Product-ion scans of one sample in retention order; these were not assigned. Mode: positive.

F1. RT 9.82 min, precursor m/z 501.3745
501.3742 100
229.0949 24
184.0741 13
183.0915 7
130.0643 3
188.0673 2
237.0450 2
209.0561 2
185.0772 2
199.1058 2
230.1027 1
305.1558 1
191.0413 1

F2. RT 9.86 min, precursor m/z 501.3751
501.3751 100
229.0965 30
184.0756 16
183.0930 6
237.0497 3
209.0573 3
230.0990 3
257.0921 2
130.0648 2
188.0709 2
305.1526 2
156.0811 2
159.0941 1
185.1037 1

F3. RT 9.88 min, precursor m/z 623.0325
540.0041 100
623.0306 95
477.9862 37
558.0165 34
393.9714 22
455.9858 22
475.9937 19
541.0056 12
331.9536 11
415.9724 11
413.9763 11
351.9607 10
289.9432 7
353.9562 6

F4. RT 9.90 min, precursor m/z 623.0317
540.0065 100
623.0312 91
477.9902 41
558.0135 27
393.9690 27
475.9926 25
455.9844 23
413.9787 17
415.9659 17
541.0093 17
331.9529 12
351.9583 10
289.9448 8
457.9818 7

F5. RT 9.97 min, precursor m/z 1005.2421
1003.2464 100
1005.2468 89
355.0694 25
357.0670 25
356.0710 22
373.0993 15
361.0248 15
431.0871 14
301.0571 11
371.1006 11
299.0597 11
372.1000 11
429.0863 10
374.0936 9

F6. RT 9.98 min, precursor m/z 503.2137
501.3754 100
229.0965 90
184.0738 50
183.0905 23
230.0999 15
130.0656 9
185.0785 8
188.0672 8
199.1069 5
237.0494 4

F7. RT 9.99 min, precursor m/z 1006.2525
1004.2497 100
1003.2449 65
1006.2467 54
358.0658 14
357.0699 11
299.0573 9
356.0721 9
355.0718 8
359.0227 8
361.0275 7
431.0890 7
373.0978 7
359.0699 7
300.0624 6

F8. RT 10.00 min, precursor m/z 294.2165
249.1576 100
294.2197 29
250.1612 18
125.0692 14
201.1006 11
248.1452 11
292.2093 10
247.1364 10
216.0042 10
221.1637 10
193.1363 9
137.0693 9
158.0601 8
164.9989 6

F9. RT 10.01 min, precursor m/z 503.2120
229.0968 100
184.0755 52
501.3760 32
230.0975 14
183.0906 13
188.0693 8
185.0762 8
130.0623 6
199.1052 5

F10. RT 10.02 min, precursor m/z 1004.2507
1004.2487 100
355.0711 54
357.0667 44
299.0603 35
359.0252 32
356.0673 29
371.0990 24
372.0983 23
361.0255 22
373.0938 22
429.0898 21
431.0866 19
358.0660 18
300.0632 17

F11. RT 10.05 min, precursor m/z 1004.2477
1004.2502 100
355.0691 82
356.0693 59
357.0670 53
359.0276 46
299.0604 43
371.0997 40
361.0253 33
373.0962 29
358.0680 25
223.0631 23
429.0894 23
300.0613 23
360.0271 23

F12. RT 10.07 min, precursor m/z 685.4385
685.4341 100
569.1633 7
243.1329 7
229.1555 5
230.1129 5
422.1431 5
683.2318 4
356.0700 4
459.4147 4
652.0324 4
247.1563 4
682.2917 3
310.3035 3
419.1694 3

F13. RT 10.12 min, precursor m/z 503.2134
229.0957 100
184.0751 47
183.0921 22
230.1014 13
185.0804 9
130.0664 8
188.0687 8
501.3737 6
146.0609 4
501.3391 4

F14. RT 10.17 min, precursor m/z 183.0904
183.0925 100
168.0695 7
156.0627 6
140.0762 5
129.0671 5
115.0544 5

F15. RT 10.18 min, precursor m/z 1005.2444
1003.2478 100
1005.2483 96
355.0672 43
357.0675 41
356.0713 33
373.0948 26
299.0609 23
358.0665 19
361.0277 18
371.1015 18
360.0315 16
375.0840 16
359.0265 15
431.0858 15

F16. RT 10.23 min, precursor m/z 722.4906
685.4366 100
495.2661 55
551.3259 51
607.3903 34
608.3897 21
552.3345 19
496.2700 16
663.4498 16
664.4566 13
686.4376 12
439.2034 11
440.2086 6
609.3977 5
229.1587 4

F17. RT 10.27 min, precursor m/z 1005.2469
1003.2471 100
1005.2482 82
357.0715 38
355.0685 31
431.0906 25
356.0712 25
359.0244 21
373.0875 17
360.0322 16
299.0580 16
358.0757 15
361.0182 14
372.0997 13
300.0744 12

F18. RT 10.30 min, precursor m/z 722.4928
685.4349 100
495.2646 48
607.3888 30
551.3264 27
552.3256 20
663.4521 18
439.1965 16
496.2702 12
608.4001 11
665.4527 5
229.1550 5
664.4471 5
553.3315 4
686.4373 4

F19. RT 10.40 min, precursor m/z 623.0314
540.0065 100
623.0314 88
477.9909 35
558.0168 34
393.9704 25
415.9725 21
455.9830 20
475.9933 16
413.9717 11
351.9611 10
289.9411 10
478.9927 10
541.0195 9
311.9475 8

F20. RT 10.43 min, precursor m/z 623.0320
540.0051 100
623.0335 87
477.9930 31
558.0144 29
393.9698 27
475.9903 22
331.9581 20
541.0136 19
455.9913 17
415.9710 14
457.9814 11
413.9767 9
289.9458 9
478.9932 7

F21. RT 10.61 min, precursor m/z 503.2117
229.0954 100
184.0746 55
183.0899 21
230.0977 18
185.0772 12
130.0647 10
188.0694 10
199.1066 5
229.0491 5

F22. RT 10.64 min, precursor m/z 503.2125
229.0966 100
184.0741 70
183.0910 19
230.0993 11
188.0719 10
185.0767 9
130.0648 7
156.0803 5
257.0882 4

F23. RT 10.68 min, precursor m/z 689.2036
361.0255 100
360.0274 64
359.0280 63
239.0934 62
357.0691 53
167.0545 46
431.0860 40
225.0424 37
362.0260 33
240.0939 26
430.0887 24
301.0593 24
355.0701 22
241.0920 22

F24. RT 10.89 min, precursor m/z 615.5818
615.5774 100
559.5184 18
132.0974 9
247.1031 9
257.0561 8
215.1480 8
555.1208 8
194.0504 7
230.1204 7
143.0439 6
365.0437 6
489.2660 6
204.0316 5
198.0275 5

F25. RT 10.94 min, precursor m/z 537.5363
282.2778 100
283.2818 35
281.2954 20
299.3032 17

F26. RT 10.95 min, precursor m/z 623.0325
540.0031 100
623.0304 90
455.9840 32
477.9891 32
393.9703 24
541.0046 20
476.0010 19
558.0161 18
415.9662 15
457.9844 13
413.9733 13
269.9350 9
621.4037 8
311.2982 8

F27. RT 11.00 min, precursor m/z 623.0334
623.0339 100
540.0050 90
477.9867 27
558.0200 25
331.9554 23
393.9709 21
415.9734 18
476.0086 16
541.0065 14
353.9503 12
621.4175 11
455.9840 10
291.9402 9
457.9935 9

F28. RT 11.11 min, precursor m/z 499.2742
499.2729 100
229.0951 19
184.0758 9
176.0611 8
188.0671 5
193.0966 5
231.0721 5
273.0754 4
481.2279 4
455.2278 4
497.2946 4
328.1678 4
395.2472 4
385.1738 4

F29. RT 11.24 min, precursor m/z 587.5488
587.5472 100
433.1530 7
375.2261 6
297.2005 6
530.3193 6
190.0200 6
433.2437 5
230.0549 5
412.1796 5
282.2803 5
326.1439 5
141.1125 5
192.0226 5
286.0710 5

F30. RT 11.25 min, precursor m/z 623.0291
623.0305 100
540.0051 75
477.9884 35
558.0079 21
541.0096 17
475.9983 13
331.9473 11
393.9731 11
354.9442 10
455.9898 10
152.0322 10
395.9570 9
209.1275 8
413.9832 7

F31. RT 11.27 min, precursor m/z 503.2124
229.0963 100
184.0746 76
183.0890 24
230.1011 16
392.1175 10
437.1978 9
257.0862 9
188.0679 8
120.0790 7
231.1084 7
130.0562 7
265.1350 7
160.0311 6
146.0609 6

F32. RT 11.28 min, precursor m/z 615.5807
615.5801 100
559.5250 12
176.0606 6
348.0846 5
441.1753 5
271.1084 5
360.1820 4
299.1139 4
499.2998 4
115.0546 4
243.0875 4
116.0677 4
217.9693 4
182.0433 4

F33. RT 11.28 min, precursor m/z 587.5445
587.5455 100
184.0743 7
265.0819 6
305.1289 6
444.1328 5
328.1181 5
585.2752 5
153.0480 5
472.1232 4
584.9778 4
175.0308 4
366.0975 4
216.9717 4
447.1923 4

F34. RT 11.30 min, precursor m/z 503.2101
229.0961 100
184.0745 48
230.0990 28
183.0919 23
437.2015 11
156.0818 10
188.0681 10
185.0757 9
130.0676 8
392.1107 8
176.0646 7
279.0369 7
411.2024 6
311.1357 6

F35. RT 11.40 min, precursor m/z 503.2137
229.0942 100
184.0764 57
183.0910 18
230.1015 10
437.1952 7
176.0686 7
268.1250 5
268.1078 5
199.1037 5
501.2354 4
500.2871 4
438.1763 4
159.0977 4
215.0207 4

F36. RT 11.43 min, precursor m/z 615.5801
615.5803 100
251.0992 6
176.0702 5
460.1267 5
481.2699 4
449.1589 4
211.0997 4
185.0780 4
287.0503 4
233.0270 4

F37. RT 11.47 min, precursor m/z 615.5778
615.5828 100
559.5259 9
256.0771 7
181.1302 6
176.0637 6
205.1314 5
505.1973 4
384.1192 4
135.0011 4
174.1099 4
417.1143 4
479.2047 4
211.1111 4
613.2199 4

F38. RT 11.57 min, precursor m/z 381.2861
291.1682 100
381.2831 97
336.2263 92
234.1141 57
236.1293 28
225.1568 25
279.1712 25
292.1758 18
126.0901 14
337.2344 13
112.0776 12
178.0846 11
178.1211 9
235.1142 9

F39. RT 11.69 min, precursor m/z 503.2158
229.0978 100
184.0766 36
230.0971 20
183.0934 18
199.1040 11
176.0630 10
501.3505 10
160.0371 9
159.0917 8
257.0858 7
437.1786 7
188.0613 6
501.2773 6
500.2884 6

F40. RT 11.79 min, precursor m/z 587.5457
587.5470 100
520.2571 10
201.0048 8
269.0900 7
334.1480 7
302.1058 6
519.1793 6
176.0610 6
144.0026 5
341.1340 5
430.2366 5
519.2560 5
411.1603 5
364.1451 5

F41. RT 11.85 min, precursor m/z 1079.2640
1079.2645 100
1077.2635 82
355.0682 43
356.0698 39
371.0994 34
357.0663 31
299.0627 31
431.0901 30
359.0243 28
430.0877 23
429.0887 21
374.1035 17
373.0938 16
372.1078 16

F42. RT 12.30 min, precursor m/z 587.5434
587.5464 100
269.0929 10
485.1543 7
211.2046 6
477.1154 6
213.0903 6
346.1025 6
519.2607 5
109.0993 5
429.0816 5
514.2265 5

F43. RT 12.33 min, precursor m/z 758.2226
299.0594 100
359.0275 51
239.0947 49
167.0551 37
415.0360 34
225.0408 32
300.0630 28
360.0284 28
503.0990 21
429.0878 21
355.0659 20
356.0690 17
361.0294 15
301.0554 12

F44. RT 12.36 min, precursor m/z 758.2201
299.0602 100
359.0277 61
239.0936 51
167.0548 47
300.0614 35
225.0414 27
360.0282 25
415.0382 22
355.0666 20
429.0855 19
361.0227 15
344.9743 13
503.1065 12
281.0540 11

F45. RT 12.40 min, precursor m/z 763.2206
299.0597 100
301.0582 97
167.0527 85
300.0595 79
361.0255 68
239.0928 57
359.0286 51
225.0414 37
417.0274 37
356.0683 30
357.0654 29
360.0274 25
355.0665 25
302.0614 24

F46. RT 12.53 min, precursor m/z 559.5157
559.5162 100
351.0578 9
351.0396 8
424.1451 6
195.9968 6
371.1525 6
261.0675 6
160.0357 6
441.1005 6
213.0118 5
266.0369 5
517.2084 5
226.1110 5
232.0978 5

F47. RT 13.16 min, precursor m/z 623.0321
623.0318 100
540.0058 96
477.9897 34
558.0172 30
393.9692 26
455.9886 24
475.9903 24
415.9683 14
413.9765 13
541.0114 12
331.9571 11
351.9618 10
289.9392 6
395.9648 6

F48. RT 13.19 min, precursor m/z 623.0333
540.0052 100
623.0319 89
477.9900 38
558.0193 30
393.9695 18
455.9861 18
475.9909 16
413.9753 14
415.9693 13
541.0045 11
331.9543 9
457.9839 8
351.9583 7
289.9436 6

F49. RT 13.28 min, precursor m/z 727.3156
229.1540 100
212.1003 32
440.2551 20
622.0269 16
244.1296 14
230.1135 14
215.1358 13
441.2432 12
288.1097 10
288.1324 10
214.1205 9
425.2184 9
260.1206 9
183.1437 9

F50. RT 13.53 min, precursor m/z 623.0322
623.0320 100
540.0062 98
477.9878 43
558.0176 31
475.9948 28
393.9704 26
455.9851 19
413.9756 16
541.0082 15
415.9699 14
331.9529 8
289.9438 7
457.9804 7
351.9589 6

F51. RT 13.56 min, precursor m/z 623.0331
623.0321 100
540.0063 95
558.0168 38
477.9884 36
393.9715 23
455.9876 19
475.9949 18
413.9760 15
415.9730 13
331.9534 11
541.0110 10
351.9585 7
289.9409 7
457.9840 6

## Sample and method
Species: Staphylococcus aureus
Mass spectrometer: maXis
Preparation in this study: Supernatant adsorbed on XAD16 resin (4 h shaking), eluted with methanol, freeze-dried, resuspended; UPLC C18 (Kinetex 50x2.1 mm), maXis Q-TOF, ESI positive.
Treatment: monoculture
Medium: BHI liquid medium
Material: culture supernatant XAD16 extract
Method: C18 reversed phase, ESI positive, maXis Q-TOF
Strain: JE2
Setting: anaerobic culture
Title: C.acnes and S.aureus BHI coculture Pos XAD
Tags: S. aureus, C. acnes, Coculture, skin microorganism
